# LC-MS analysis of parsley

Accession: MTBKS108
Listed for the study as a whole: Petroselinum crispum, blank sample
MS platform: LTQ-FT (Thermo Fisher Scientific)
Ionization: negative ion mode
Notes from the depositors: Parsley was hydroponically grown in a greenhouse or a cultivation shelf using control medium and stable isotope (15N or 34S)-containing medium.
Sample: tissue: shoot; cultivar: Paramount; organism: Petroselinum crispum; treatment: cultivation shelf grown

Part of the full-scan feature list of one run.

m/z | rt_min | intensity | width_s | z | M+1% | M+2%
1275.4233 | 44.86 | 2.5e4 | 11 | - | - | -
899.2839 | 44.86 | 2.4e4 | 10 | - | - | -
1105.3854 | 44.86 | 2.2e4 | 23 | 1 | 75 | -
1087.2824 | 44.86 | 2.1e4 | 10 | - | - | -
1105.2343 | 44.89 | 8.5e4 | 13 | 1 | 56 | 14
1011.3583 | 44.89 | 6.8e4 | 13 | 1 | 49 | -
843.2304 | 44.89 | 6.0e4 | 13 | - | - | -
937.2837 | 44.89 | 5.3e4 | 15 | 1 | 49 | -
923.3414 | 44.89 | 4.5e4 | 15 | 1 | 38 | -
1223.3012 | 44.89 | 4.1e4 | 21 | 1 | 61 | -
545.1159 | 44.89 | 4.0e4 | 27 | - | - | -
1255.3626 | 44.89 | 3.9e4 | 11 | 1 | 54 | -
865.2994 | 44.89 | 3.6e4 | 13 | - | - | -
1263.4056 | 44.89 | 2.9e4 | 11 | - | - | -
971.3055 | 44.89 | 2.5e4 | 13 | - | - | -
947.4129 | 44.89 | 2.5e4 | 17 | - | - | -
690.9866 | 44.89 | 2.5e4 | 11 | - | - | -
789.6880 | 44.89 | 2.4e4 | 9 | - | - | -
825.2466 | 44.89 | 2.3e4 | 10 | - | - | -
877.2989 | 44.89 | 2.3e4 | 21 | 1 | 66 | -
717.1173 | 44.93 | 8.1e4 | 17 | 1 | 24 | -
985.3222 | 44.93 | 4.4e4 | 15 | 1 | 43 | -
817.2611 | 44.93 | 4.1e4 | 13 | - | - | -
1235.3018 | 44.93 | 3.9e4 | 13 | 1 | 72 | -
1313.4055 | 44.93 | 3.8e4 | 13 | 1 | 64 | -
841.2791 | 44.93 | 3.1e4 | 11 | - | - | -
413.0971 | 44.93 | 2.9e4 | 27 | - | - | -
305.0161 | 44.93 | 2.4e4 | 17 | - | - | -
1117.2928 | 44.97 | 9.1e4 | 19 | 1 | 57 | 22
1285.3540 | 44.97 | 7.4e4 | 21 | 1 | 70 | -
1293.3435 | 44.97 | 7.3e4 | 21 | 1 | 73 | 36
1163.2786 | 44.97 | 6.8e4 | 13 | 1 | 49 | -
633.2410 | 44.97 | 4.7e4 | 15 | - | - | -
552.7660 | 44.97 | 4.7e4 | 11 | - | - | -
176.2516 | 44.97 | 4.3e4 | 9 | - | - | -
881.2797 | 44.97 | 4.1e4 | 19 | - | - | -
904.3083 | 44.97 | 4.0e4 | 26 | - | - | -
472.1430 | 44.97 | 3.8e4 | 21 | - | - | -
885.3046 | 44.97 | 3.6e4 | 26 | 1 | 56 | -
614.1699 | 44.97 | 3.6e4 | 17 | - | - | -
823.1575 | 44.97 | 3.4e4 | 25 | - | - | -
1282.3465 | 44.97 | 2.5e4 | 21 | - | - | -
935.1553 | 44.97 | 2.4e4 | 23 | - | - | -
1005.4552 | 44.97 | 2.4e4 | 26 | - | - | -
775.1597 | 45.00 | 1.1e5 | 15 | 1 | 36 | -
1045.3438 | 45.00 | 5.1e4 | 17 | - | - | -
920.2485 | 45.00 | 4.4e4 | 13 | 1 | 69 | -
846.0774 | 45.00 | 4.3e4 | 60 | - | - | -
1069.4008 | 45.00 | 4.2e4 | 11 | - | - | -
995.3265 | 45.00 | 4.1e4 | 11 | - | - | -
847.0730 | 45.00 | 3.9e4 | 68 | - | - | -
516.2364 | 45.00 | 2.5e4 | 65 | - | - | -
840.1536 | 45.00 | 2.5e4 | 66 | - | - | -
919.1946 | 45.00 | 2.2e4 | 19 | - | - | -
517.7212 | 45.04 | 8.5e4 | 69 | - | - | -
516.9777 | 45.04 | 7.3e4 | 67 | - | - | -
1103.3857 | 45.04 | 7.1e4 | 15 | 1 | 51 | -
1129.3307 | 45.04 | 7.0e4 | 17 | 1 | 45 | 25
560.3265 | 45.04 | 6.3e4 | 65 | - | - | -
939.2264 | 45.04 | 6.3e4 | 17 | 1 | 48 | 27
481.1371 | 45.04 | 5.9e4 | 63 | - | - | -
1409.4290 | 45.04 | 5.8e4 | 13 | 1 | 55 | -
881.1911 | 45.04 | 5.5e4 | 17 | 1 | 55 | -
675.7545 | 45.04 | 5.1e4 | 65 | - | - | -
469.1441 | 45.04 | 4.8e4 | 21 | - | - | -
940.3090 | 45.04 | 4.5e4 | 17 | - | - | -
603.1574 | 45.04 | 4.3e4 | 24 | 1 | 39 | -
939.3395 | 45.04 | 4.3e4 | 17 | 1 | 36 | -
939.3280 | 45.04 | 4.0e4 | 19 | 1 | 70 | -
993.1994 | 45.04 | 3.8e4 | 15 | - | - | -
789.6563 | 45.04 | 3.6e4 | 19 | - | - | -
1105.5007 | 45.04 | 3.3e4 | 15 | - | - | -
519.5891 | 45.04 | 3.2e4 | 65 | - | - | -
1107.3272 | 45.04 | 3.1e4 | 13 | - | - | -
1061.4125 | 45.04 | 3.0e4 | 21 | 1 | 65 | -
939.3606 | 45.04 | 2.8e4 | 15 | - | - | -
931.2564 | 45.04 | 2.7e4 | 15 | - | - | -
830.2828 | 45.04 | 2.5e4 | 32 | - | - | -
940.2190 | 45.04 | 2.4e4 | 15 | 1 | 71 | -
502.5143 | 45.04 | 2.4e4 | 19 | - | - | -
932.7826 | 45.04 | 2.2e4 | 11 | - | - | -
843.1053 | 45.07 | 1.1e5 | 63 | - | - | -
1351.3866 | 45.07 | 9.9e4 | 17 | 1 | 63 | 25
187.8608 | 45.07 | 5.1e4 | 17 | - | - | -
325.0931 | 45.07 | 4.8e4 | 19 | - | - | -
1071.2877 | 45.07 | 3.9e4 | 17 | - | - | -
479.8545 | 45.07 | 3.6e4 | 69 | - | - | -
1019.3629 | 45.07 | 3.4e4 | 19 | - | - | -
615.1937 | 45.07 | 3.2e4 | 21 | - | - | -
560.7629 | 45.07 | 2.6e4 | 66 | - | - | -
789.6406 | 45.07 | 2.4e4 | 15 | - | - | -
964.8356 | 45.11 | 9.5e4 | 67 | - | - | -
519.2145 | 45.11 | 8.5e4 | 70 | - | - | -
1120.6295 | 45.11 | 7.6e4 | 58 | - | - | -
967.4284 | 45.11 | 7.4e4 | 63 | - | - | -
1124.1283 | 45.11 | 7.1e4 | 58 | - | - | -
959.6917 | 45.11 | 6.5e4 | 63 | - | - | -
1127.6495 | 45.11 | 6.2e4 | 58 | - | - | -
563.8368 | 45.11 | 5.8e4 | 65 | - | - | -
1122.3760 | 45.11 | 5.5e4 | 64 | - | - | -
1125.8861 | 45.11 | 4.3e4 | 58 | - | - | -
1348.9402 | 45.11 | 4.2e4 | 56 | - | - | -
1354.0153 | 45.11 | 4.0e4 | 60 | - | - | -
839.1747 | 45.11 | 3.8e4 | 65 | - | - | -
966.1302 | 45.11 | 3.5e4 | 60 | - | - | -
674.4884 | 45.11 | 3.5e4 | 28 | - | - | -
935.3418 | 45.11 | 3.1e4 | 21 | - | - | -
909.3633 | 45.11 | 2.7e4 | 15 | - | - | -
939.1797 | 45.11 | 2.6e4 | 13 | - | - | -
960.9724 | 45.11 | 2.5e4 | 63 | - | - | -
1131.3970 | 45.11 | 2.2e4 | 21 | - | - | -
877.3363 | 45.11 | 2.2e4 | 25 | - | - | -
939.3712 | 45.11 | 2.2e4 | 15 | - | - | -
829.2788 | 45.15 | 7.6e4 | 28 | - | - | -
1165.2929 | 45.15 | 6.2e4 | 12 | 1 | 63 | -
1281.3428 | 45.15 | 4.3e4 | 17 | - | - | -
518.8403 | 45.15 | 4.1e4 | 65 | - | - | -
963.2367 | 45.15 | 3.2e4 | 17 | - | - | -
659.1837 | 45.15 | 2.8e4 | 28 | - | - | -
751.7769 | 45.15 | 2.7e4 | 60 | - | - | -
480.8159 | 45.15 | 2.3e4 | 65 | - | - | -
933.3612 | 45.18 | 6.4e4 | 13 | 1 | 60 | -
614.2168 | 45.18 | 3.9e4 | 12 | - | - | -
937.3928 | 45.18 | 3.6e4 | 17 | 1 | 68 | -
1107.2497 | 45.18 | 3.1e4 | 15 | - | - | -
621.1466 | 45.21 | 9.1e4 | 13 | 1 | 33 | -
471.1388 | 45.21 | 8.5e4 | 9 | - | - | -
1075.3703 | 45.21 | 7.8e4 | 13 | 1 | 62 | 16
695.1466 | 45.21 | 6.6e4 | 13 | 1 | 34 | -
815.2533 | 45.21 | 4.9e4 | 13 | - | - | -
552.7885 | 45.21 | 4.8e4 | 10 | - | - | -
877.2790 | 45.21 | 4.1e4 | 11 | - | - | -
513.2559 | 45.21 | 4.1e4 | 12 | - | - | -
453.1405 | 45.21 | 3.2e4 | 13 | - | - | -
502.5358 | 45.21 | 2.5e4 | 10 | - | - | -
757.2105 | 45.21 | 2.5e4 | 15 | - | - | -
1097.3014 | 45.25 | 6.9e4 | 10 | 1 | 61 | -
747.2365 | 45.25 | 4.2e4 | 12 | - | - | -
805.2783 | 45.25 | 4.0e4 | 12 | - | - | -
973.3945 | 45.25 | 3.1e4 | 13 | - | - | -
1017.2898 | 45.25 | 3.1e4 | 13 | - | - | -
387.1662 | 45.29 | 1.2e5 | 15 | 1 | 23 | -
431.1561 | 45.29 | 8.3e4 | 13 | - | - | -
849.3416 | 45.29 | 4.2e4 | 13 | - | - | -
959.3415 | 45.29 | 3.9e4 | 13 | - | - | -
477.1617 | 45.29 | 3.5e4 | 13 | - | - | -
1075.3330 | 45.29 | 3.3e4 | 10 | 1 | 56 | -
565.1780 | 45.29 | 2.7e4 | 8 | - | - | -
1362.3654 | 45.32 | 7.8e4 | 6 | 2 | 135 | -
489.1979 | 45.32 | 6.5e4 | 15 | - | - | -
767.2979 | 45.32 | 5.3e4 | 13 | - | - | -
549.2557 | 45.32 | 5.2e4 | 13 | - | - | -
1227.4187 | 45.32 | 4.4e4 | 8 | - | - | -
591.2663 | 45.32 | 3.7e4 | 13 | - | - | -
605.1880 | 45.35 | 8.4e4 | 19 | 1 | 27 | -
1061.2982 | 45.35 | 7.3e4 | 11 | 2 | 81 | -
561.2000 | 45.35 | 5.7e4 | 67 | - | - | -
1054.3520 | 45.35 | 5.2e4 | 11 | - | - | -
552.7691 | 45.35 | 4.4e4 | 19 | - | - | -
1344.3751 | 45.35 | 3.1e4 | 11 | - | - | -
518.0937 | 45.35 | 3.1e4 | 65 | - | - | -
1177.8512 | 45.35 | 2.5e4 | 11 | - | - | -
749.4295 | 45.35 | 2.2e4 | 62 | - | - | -
1051.2671 | 45.39 | 1.0e5 | 13 | 2 | 165 | -
614.7433 | 45.39 | 8.5e4 | 67 | - | - | -
562.0761 | 45.39 | 8.0e4 | 68 | - | - | -
677.0253 | 45.39 | 6.2e4 | 65 | - | - | -
673.2272 | 45.39 | 5.0e4 | 65 | - | - | -
1333.3424 | 45.39 | 5.0e4 | 11 | 2 | 169 | -
483.0739 | 45.39 | 3.8e4 | 67 | - | - | -
845.0844 | 45.39 | 3.4e4 | 51 | - | - | -
520.7165 | 45.39 | 2.8e4 | 65 | - | - | -
517.3492 | 45.39 | 2.8e4 | 62 | - | - | -
345.4815 | 45.39 | 2.5e4 | 13 | - | - | -
1129.4185 | 45.39 | 2.5e4 | 60 | - | - | -
368.5133 | 45.39 | 2.4e4 | 13 | - | - | -
845.4405 | 45.39 | 2.3e4 | 17 | - | - | -
770.1944 | 45.43 | 4.4e4 | 14 | - | - | -
1343.9065 | 45.43 | 3.7e4 | 65 | - | - | -
480.4950 | 45.43 | 3.3e4 | 71 | - | - | -
845.1887 | 45.43 | 3.1e4 | 28 | - | - | -
981.3267 | 45.46 | 1.2e5 | 19 | 1 | 52 | -
1169.3333 | 45.46 | 1.1e5 | 18 | 1 | 76 | 23
962.2568 | 45.46 | 8.0e4 | 68 | - | - | -
1053.3484 | 45.46 | 6.8e4 | 16 | - | - | -
1127.2418 | 45.46 | 4.8e4 | 19 | 1 | 61 | -
1190.2845 | 45.46 | 3.8e4 | 26 | 1 | 65 | -
539.6005 | 45.46 | 2.7e4 | 17 | - | - | -
1127.2178 | 45.50 | 3.1e4 | 22 | 1 | 50 | -
450.5069 | 45.50 | 2.7e4 | 65 | - | - | -
1233.3879 | 45.50 | 2.4e4 | 15 | - | - | -
957.3262 | 45.50 | 2.1e4 | 18 | - | - | -
1163.2620 | 45.53 | 7.8e4 | 17 | 1 | 56 | 39
669.2400 | 45.53 | 4.5e4 | 15 | - | - | -
453.1980 | 45.53 | 4.3e4 | 19 | - | - | -
1381.9117 | 45.53 | 4.2e4 | 17 | - | - | -
482.1036 | 45.53 | 3.9e4 | 63 | - | - | -
502.5304 | 45.53 | 2.6e4 | 25 | - | - | -
1023.2616 | 45.53 | 2.5e4 | 15 | - | - | -
1315.3421 | 45.53 | 2.4e4 | 26 | 3 | 170 | -
509.2241 | 45.56 | 1.0e5 | 17 | 1 | 27 | -
847.2214 | 45.56 | 7.9e4 | 28 | - | - | -
614.1978 | 45.56 | 6.3e4 | 28 | - | - | -
612.1537 | 45.56 | 4.1e4 | 39 | - | - | -
613.6954 | 45.56 | 3.9e4 | 56 | - | - | -
667.1515 | 45.56 | 3.4e4 | 17 | - | - | -
949.2261 | 45.56 | 3.1e4 | 17 | 1 | 48 | -
1409.7996 | 45.56 | 2.7e4 | 24 | - | - | -
520.2147 | 45.56 | 2.7e4 | 62 | - | - | -
1073.3738 | 45.56 | 2.7e4 | 13 | - | - | -
612.6511 | 45.60 | 8.5e4 | 67 | - | - | -
465.1977 | 45.60 | 6.3e4 | 15 | - | - | -
748.6503 | 45.60 | 6.3e4 | 63 | - | - | -
483.7230 | 45.60 | 3.9e4 | 65 | - | - | -
559.4558 | 45.60 | 3.5e4 | 60 | - | - | -
615.7950 | 45.60 | 3.5e4 | 68 | - | - | -
789.6964 | 45.60 | 3.4e4 | 15 | - | - | -
511.2396 | 45.60 | 2.6e4 | 13 | - | - | -
564.7213 | 45.60 | 2.5e4 | 60 | - | - | -
520.0896 | 45.60 | 2.2e4 | 69 | - | - | -
609.1315 | 45.63 | 1.1e5 | 28 | 1 | 31 | -
750.2104 | 45.63 | 7.9e4 | 63 | - | - | -
698.1654 | 45.63 | 7.3e4 | 28 | - | - | -
747.0968 | 45.63 | 6.6e4 | 65 | - | - | -
1129.7971 | 45.63 | 6.1e4 | 28 | - | - | -
614.2166 | 45.63 | 5.4e4 | 11 | - | - | -
1037.3526 | 45.63 | 4.9e4 | 24 | - | - | -
415.1974 | 45.63 | 4.6e4 | 13 | - | - | -
1316.3438 | 45.63 | 4.4e4 | 19 | - | - | -
609.1600 | 45.63 | 3.2e4 | 39 | 1 | 27 | -
671.9707 | 45.63 | 3.2e4 | 65 | - | - | -
841.1355 | 45.63 | 3.0e4 | 65 | - | - | -
480.1744 | 45.63 | 2.4e4 | 66 | - | - | -
1335.3768 | 45.63 | 2.3e4 | 9 | 2 | 137 | -
345.5010 | 45.63 | 2.1e4 | 15 | - | - | -
562.9551 | 45.67 | 8.1e4 | 67 | - | - | -
843.2939 | 45.67 | 7.3e4 | 14 | 1 | 43 | -
690.9650 | 45.67 | 5.6e4 | 35 | - | - | -
610.5729 | 45.67 | 4.8e4 | 65 | - | - | -
518.4668 | 45.67 | 4.3e4 | 65 | 2 | 37 | -
1107.3641 | 45.67 | 3.2e4 | 20 | - | - | -
562.5152 | 45.67 | 3.2e4 | 65 | - | - | -
482.4267 | 45.67 | 3.0e4 | 26 | - | - | -
345.4894 | 45.67 | 2.9e4 | 13 | - | - | -
561.6377 | 45.67 | 2.7e4 | 67 | - | - | -
520.3400 | 45.67 | 2.7e4 | 65 | - | - | -
325.1668 | 45.67 | 2.5e4 | 15 | - | - | -
845.6898 | 45.67 | 2.3e4 | 28 | - | - | -
1053.3017 | 45.67 | 2.1e4 | 22 | 2 | 164 | -
341.1241 | 45.71 | 8.8e4 | 14 | - | - | -
909.2584 | 45.71 | 4.6e4 | 14 | 1 | 41 | -
1051.3329 | 45.71 | 4.3e4 | 14 | 1 | 49 | -
905.2732 | 45.71 | 3.8e4 | 16 | - | - | -
951.2798 | 45.71 | 3.6e4 | 14 | - | - | -
1217.3559 | 45.71 | 2.2e4 | 14 | - | - | -
1059.2833 | 45.75 | 1.0e5 | 16 | 2 | 100 | -
769.2559 | 45.75 | 6.7e4 | 16 | 1 | 47 | -
1341.3572 | 45.75 | 4.7e4 | 16 | 2 | 128 | -
552.7742 | 45.75 | 4.5e4 | 16 | - | - | -
614.1870 | 45.75 | 4.0e4 | 26 | - | - | -
609.2177 | 45.75 | 3.7e4 | 20 | - | - | -
563.1292 | 45.75 | 3.4e4 | 33 | - | - | -
415.1608 | 45.75 | 3.4e4 | 18 | - | - | -
789.6703 | 45.75 | 3.3e4 | 37 | - | - | -
1038.3559 | 45.75 | 2.2e4 | 28 | - | - | -
1053.3491 | 45.78 | 7.8e4 | 14 | 1 | 45 | 18
427.1246 | 45.78 | 7.6e4 | 20 | - | - | -
831.2936 | 45.78 | 5.0e4 | 11 | 1 | 40 | -
1173.3659 | 45.78 | 4.4e4 | 18 | 1 | 56 | -
487.1821 | 45.78 | 3.3e4 | 18 | - | - | -
983.3431 | 45.82 | 3.5e4 | 17 | 1 | 63 | -
1025.3160 | 45.82 | 3.5e4 | 13 | 1 | 34 | -
871.3244 | 45.82 | 2.8e4 | 11 | - | - | -
971.3425 | 45.82 | 2.8e4 | 28 | 1 | 69 | -
709.2723 | 45.82 | 2.7e4 | 13 | - | - | -
917.3311 | 45.82 | 2.7e4 | 11 | - | - | -
723.1410 | 45.82 | 2.1e4 | 17 | - | - | -
1161.3326 | 45.87 | 9.4e4 | 15 | 1 | 67 | 21
611.1981 | 45.87 | 3.8e4 | 14 | - | - | -
614.1741 | 45.87 | 2.9e4 | 17 | - | - | -
690.9424 | 45.87 | 2.9e4 | 25 | - | - | -
1219.3956 | 45.87 | 2.7e4 | 11 | 1 | 41 | -
999.2423 | 45.87 | 2.2e4 | 8 | 2 | 75 | -
1257.4296 | 45.90 | 2.5e4 | 23 | - | - | -
513.2554 | 45.90 | 2.4e4 | 17 | - | - | -
499.2188 | 45.93 | 4.7e4 | 14 | - | - | -
901.2059 | 45.93 | 3.0e4 | 15 | 1 | 56 | -
851.2263 | 45.93 | 2.8e4 | 12 | - | - | -
1033.2846 | 45.96 | 1.1e5 | 17 | 1 | 54 | 21
897.2680 | 45.96 | 4.3e4 | 14 | 1 | 52 | -
367.1036 | 45.96 | 3.0e4 | 23 | - | - | -
827.2048 | 45.96 | 2.4e4 | 17 | 1 | 66 | -
591.2660 | 45.99 | 6.9e4 | 16 | 1 | 33 | -
769.3864 | 45.99 | 6.2e4 | 37 | 1 | 49 | -
767.3708 | 45.99 | 4.9e4 | 25 | 1 | 41 | -
781.1835 | 45.99 | 4.4e4 | 21 | 1 | 41 | -
803.2620 | 45.99 | 3.4e4 | 14 | 1 | 38 | -
1142.2981 | 45.99 | 2.3e4 | 12 | 2 | 134 | -
549.2193 | 45.99 | 2.2e4 | 14 | - | - | -
899.2843 | 46.03 | 6.0e4 | 18 | 1 | 57 | -
860.2205 | 46.03 | 4.2e4 | 19 | 2 | 73 | -
511.2396 | 46.03 | 3.1e4 | 16 | - | - | -
1107.3228 | 46.03 | 2.2e4 | 14 | - | - | -
1021.2845 | 46.06 | 9.0e4 | 16 | 1 | 57 | 14
543.1724 | 46.06 | 8.6e4 | 16 | 1 | 23 | -
881.2364 | 46.06 | 6.7e4 | 14 | 1 | 49 | -
614.1584 | 46.06 | 2.9e4 | 20 | - | - | -
690.9272 | 46.06 | 2.8e4 | 19 | 3 | 192 | -
593.2090 | 46.06 | 2.7e4 | 16 | 1 | 30 | -
552.7421 | 46.06 | 2.4e4 | 17 | - | - | -
1157.8044 | 46.06 | 2.2e4 | 13 | - | - | -
1005.2530 | 46.10 | 3.5e4 | 15 | 1 | 41 | -
1137.3345 | 46.10 | 2.6e4 | 11 | - | - | -
703.2819 | 46.10 | 2.1e4 | 15 | - | - | -
1287.4390 | 46.14 | 3.0e4 | 13 | 1 | 54 | -
657.1496 | 46.14 | 2.4e4 | 13 | - | - | -
1041.2553 | 46.14 | 2.3e4 | 11 | - | - | -
727.1723 | 46.17 | 6.3e4 | 15 | - | - | -
1095.3220 | 46.21 | 4.1e4 | 13 | 1 | 63 | -
839.2622 | 46.21 | 2.3e4 | 15 | 1 | 41 | -
933.2679 | 46.24 | 6.3e4 | 25 | 1 | 47 | 13
697.3650 | 46.24 | 5.8e4 | 19 | 1 | 39 | -
605.1878 | 46.28 | 3.9e4 | 16 | 1 | 24 | -
371.1347 | 46.28 | 2.6e4 | 21 | - | - | -
325.1292 | 46.28 | 2.6e4 | 21 | - | - | -
465.1980 | 46.31 | 5.7e4 | 14 | - | - | -
979.3108 | 46.31 | 2.8e4 | 16 | 1 | 46 | -
325.0388 | 46.34 | 5.8e4 | 23 | 1 | 17 | -
455.2135 | 46.34 | 4.9e4 | 16 | 1 | 23 | -
901.2058 | 46.34 | 4.4e4 | 16 | 1 | 47 | -
695.3491 | 46.34 | 4.1e4 | 18 | 1 | 38 | -
453.1978 | 46.34 | 2.7e4 | 14 | - | - | -
931.2162 | 46.34 | 2.4e4 | 12 | 1 | 42 | -
417.1768 | 46.37 | 5.3e4 | 23 | 1 | 28 | -
649.1404 | 46.37 | 2.5e4 | 21 | 1 | 26 | -
1083.3581 | 46.41 | 4.4e4 | 23 | - | - | -
811.1943 | 46.41 | 3.5e4 | 12 | 1 | 37 | -
695.1463 | 46.41 | 3.5e4 | 14 | 1 | 33 | -
415.1610 | 46.41 | 3.1e4 | 23 | - | - | -
979.2746 | 46.44 | 6.0e4 | 13 | 1 | 49 | 18
1259.2965 | 46.44 | 5.2e4 | 10 | 1 | 52 | 22
690.9179 | 46.44 | 2.2e4 | 10 | - | - | -
573.1829 | 46.44 | 2.1e4 | 17 | - | - | -
949.2630 | 46.48 | 3.3e4 | 27 | 1 | 63 | -
919.1984 | 46.52 | 1.1e5 | 15 | 1 | 45 | 14
639.1362 | 46.52 | 3.7e4 | 23 | 1 | 55 | -
1067.3641 | 46.52 | 3.0e4 | 25 | 1 | 73 | -
475.2187 | 46.52 | 2.5e4 | 21 | - | - | -
690.9696 | 46.55 | 3.1e4 | 12 | - | - | -
1250.3046 | 46.55 | 3.0e4 | 21 | - | - | -
1224.2923 | 46.55 | 2.7e4 | 17 | 1 | 56 | 43
841.4084 | 46.59 | 4.5e4 | 27 | 1 | 57 | -
593.1382 | 46.59 | 3.2e4 | 23 | 1 | 20 | -
614.1792 | 46.59 | 3.2e4 | 14 | - | - | -
559.1671 | 46.59 | 2.3e4 | 17 | - | - | -
1105.5098 | 46.59 | 2.2e4 | 21 | - | - | -
1187.2644 | 46.63 | 6.6e4 | 23 | - | - | -
1484.3910 | 46.63 | 3.6e4 | 15 | 2 | 195 | -
629.1280 | 46.63 | 3.2e4 | 29 | 1 | 45 | 40
690.9524 | 46.63 | 3.0e4 | 27 | - | - | -
552.7625 | 46.63 | 2.6e4 | 29 | - | - | -
1073.3736 | 46.66 | 5.0e4 | 12 | 1 | 54 | -
614.2008 | 46.66 | 2.8e4 | 18 | - | - | -
479.2137 | 46.69 | 4.7e4 | 16 | 1 | 19 | -
1223.2878 | 46.69 | 3.5e4 | 19 | - | - | -
987.3373 | 46.69 | 3.2e4 | 25 | - | - | -
552.7701 | 46.69 | 2.8e4 | 40 | - | - | -
567.3388 | 46.69 | 2.3e4 | 22 | - | - | -
911.4149 | 46.72 | 4.3e4 | 12 | 1 | 47 | -
985.3207 | 46.72 | 3.4e4 | 16 | - | - | -
1207.3750 | 46.72 | 3.4e4 | 16 | 1 | 55 | -
690.9621 | 46.72 | 3.3e4 | 22 | - | - | -
835.3613 | 46.72 | 3.1e4 | 12 | 1 | 44 | -
837.3777 | 46.72 | 2.6e4 | 16 | 1 | 42 | -
1051.3690 | 46.72 | 2.6e4 | 18 | 1 | 87 | -
633.1829 | 46.72 | 2.5e4 | 23 | - | - | -
1085.3743 | 46.75 | 1.0e5 | 12 | 1 | 57 | 25
595.1664 | 46.75 | 1.0e5 | 10 | 1 | 31 | -
419.1924 | 46.75 | 9.9e4 | 20 | 1 | 21 | -
1011.3373 | 46.75 | 5.7e4 | 29 | 1 | 47 | -
1061.3745 | 46.75 | 3.9e4 | 12 | 1 | 61 | -
614.1886 | 46.75 | 3.2e4 | 30 | - | - | -
482.1881 | 46.75 | 2.5e4 | 12 | - | - | -
1069.2850 | 46.75 | 2.5e4 | 14 | - | - | -
887.4143 | 46.75 | 2.4e4 | 10 | - | - | -
1127.2549 | 46.79 | 8.5e4 | 14 | 1 | 55 | 22
1083.3583 | 46.79 | 4.3e4 | 14 | 1 | 60 | -
909.3990 | 46.79 | 2.2e4 | 12 | 1 | 51 | -
519.2087 | 46.83 | 5.4e4 | 10 | - | - | -
855.3877 | 46.83 | 4.5e4 | 22 | 1 | 50 | -
571.2611 | 46.83 | 4.4e4 | 18 | 1 | 20 | -
489.1039 | 46.83 | 4.1e4 | 14 | 1 | 27 | -
791.2775 | 46.86 | 3.2e4 | 19 | 1 | 47 | -
633.2571 | 46.86 | 2.3e4 | 22 | - | - | -
801.4131 | 46.89 | 3.5e4 | 12 | 1 | 32 | -
475.1247 | 46.89 | 2.7e4 | 19 | - | - | -
613.2713 | 46.92 | 2.2e4 | 18 | 1 | 32 | -
735.2138 | 46.95 | 4.1e4 | 15 | 1 | 41 | -
1067.3269 | 46.95 | 4.0e4 | 15 | 1 | 55 | -
564.1441 | 46.95 | 2.5e4 | 59 | - | - | -
